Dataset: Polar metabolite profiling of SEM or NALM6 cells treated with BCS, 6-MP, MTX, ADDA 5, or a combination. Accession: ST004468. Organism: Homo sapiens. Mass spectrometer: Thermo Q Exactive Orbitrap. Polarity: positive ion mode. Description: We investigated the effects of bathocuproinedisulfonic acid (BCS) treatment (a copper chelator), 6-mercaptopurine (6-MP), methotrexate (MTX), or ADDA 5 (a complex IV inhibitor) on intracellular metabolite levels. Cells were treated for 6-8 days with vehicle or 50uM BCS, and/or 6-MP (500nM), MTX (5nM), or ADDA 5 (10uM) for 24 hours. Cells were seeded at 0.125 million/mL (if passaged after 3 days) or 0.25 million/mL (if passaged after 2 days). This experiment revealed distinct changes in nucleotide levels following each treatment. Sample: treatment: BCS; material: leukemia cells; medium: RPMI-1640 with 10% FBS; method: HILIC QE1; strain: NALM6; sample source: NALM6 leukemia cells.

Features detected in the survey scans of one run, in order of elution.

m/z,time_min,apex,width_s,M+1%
86.096,6.93,1.2e5,14,-
323.080,6.93,1.0e5,24,-
280.102,6.95,3.9e5,47,-
396.198,6.95,3.0e5,72,-
304.113,6.95,2.4e5,48,-
180.086,6.95,2.2e5,45,-
418.145,6.95,1.8e5,48,-
282.117,6.95,1.8e5,43,-
345.103,6.95,1.7e5,16,-
354.227,6.95,1.6e5,26,-
427.097,6.95,1.5e5,13,-
428.384,6.95,1.4e5,19,-
360.092,6.95,1.4e5,27,-
345.092,6.95,1.3e5,10,-
195.061,6.95,1.2e5,18,-
203.074,6.95,1.2e5,11,-
147.040,6.95,1.1e5,6,-
265.102,6.98,3.6e5,35,-
349.076,6.98,2.7e5,24,-
314.097,6.98,2.3e5,27,-
247.139,6.98,1.9e5,23,-
431.093,6.98,1.1e5,19,-
208.081,7.04,9.0e5,40,-
272.087,7.04,8.2e5,21,-
254.107,7.04,2.9e5,72,-
288.071,7.04,2.6e5,72,-
262.103,7.04,2.4e5,27,-
118.050,7.04,2.1e5,100,-
391.134,7.04,2.0e5,26,-
401.214,7.04,1.9e5,24,-
176.055,7.04,1.9e5,50,-
254.077,7.04,1.5e5,11,-
352.087,7.04,1.5e5,23,-
342.082,7.04,1.2e5,14,-
366.103,7.04,1.1e5,16,-
378.169,7.04,1.0e5,32,-
210.060,7.04,9.8e4,11,-
124.082,7.06,7.7e5,22,-
205.068,7.06,6.2e5,14,-
263.087,7.06,5.7e5,26,-
366.132,7.06,5.4e5,24,-
319.124,7.06,4.5e5,18,-
224.066,7.06,3.7e5,19,-
349.123,7.06,3.1e5,48,-
488.151,7.06,2.0e5,47,-
373.123,7.06,1.7e5,43,-
344.058,7.06,1.7e5,23,-
317.047,7.06,1.6e5,8,-
346.124,7.06,1.6e5,31,-
85.076,7.06,1.5e5,8,-
206.056,7.06,1.5e5,11,-
258.080,7.06,1.5e5,29,-
416.129,7.06,1.4e5,21,-
298.053,7.06,1.4e5,16,-
100.039,7.06,1.2e5,21,-
385.135,7.06,1.1e5,16,-
124.082,7.09,9.1e5,10,-
290.098,7.09,1.2e5,19,-
337.095,7.12,1.2e5,10,-
188.055,7.14,4.5e5,31,-
294.069,7.14,2.0e5,16,-
320.060,7.14,1.7e5,18,-
243.061,7.14,1.5e5,31,-
182.044,7.14,1.5e5,32,-
307.113,7.14,1.4e5,32,-
375.198,7.14,1.4e5,19,-
367.135,7.14,1.2e5,16,-
346.113,7.14,1.0e5,19,-
344.108,7.17,6.7e5,18,-
392.118,7.17,6.4e5,29,-
150.076,7.17,6.1e5,27,-
232.042,7.17,3.7e5,29,-
214.032,7.17,3.6e5,35,-
340.077,7.17,2.3e5,14,-
174.087,7.17,2.0e5,27,-
378.103,7.17,1.8e5,55,-
228.050,7.17,1.6e5,16,-
126.066,7.17,1.2e5,13,-
260.087,7.17,1.1e5,14,-
372.140,7.17,9.4e4,8,-
206.102,7.20,7.0e5,23,-
375.103,7.20,1.1e5,8,-
469.039,7.20,1.1e5,11,-
334.075,7.25,1.8e5,29,-
332.095,7.28,8.8e5,18,-
352.123,7.28,1.9e5,42,-
124.072,7.28,1.6e5,13,-
410.373,7.28,1.3e5,14,-
117.066,7.28,1.1e5,11,-
349.087,7.28,9.2e4,13,-
362.083,7.30,6.3e5,8,-
338.098,7.30,5.7e5,16,25
284.106,7.30,4.8e5,11,-
107.065,7.30,4.8e5,27,-
78.067,7.30,3.8e5,29,-
343.161,7.30,3.0e5,51,-
114.091,7.30,2.7e5,114,-
332.146,7.30,2.4e5,21,-
86.096,7.30,2.0e5,18,-
296.065,7.30,2.0e5,11,-
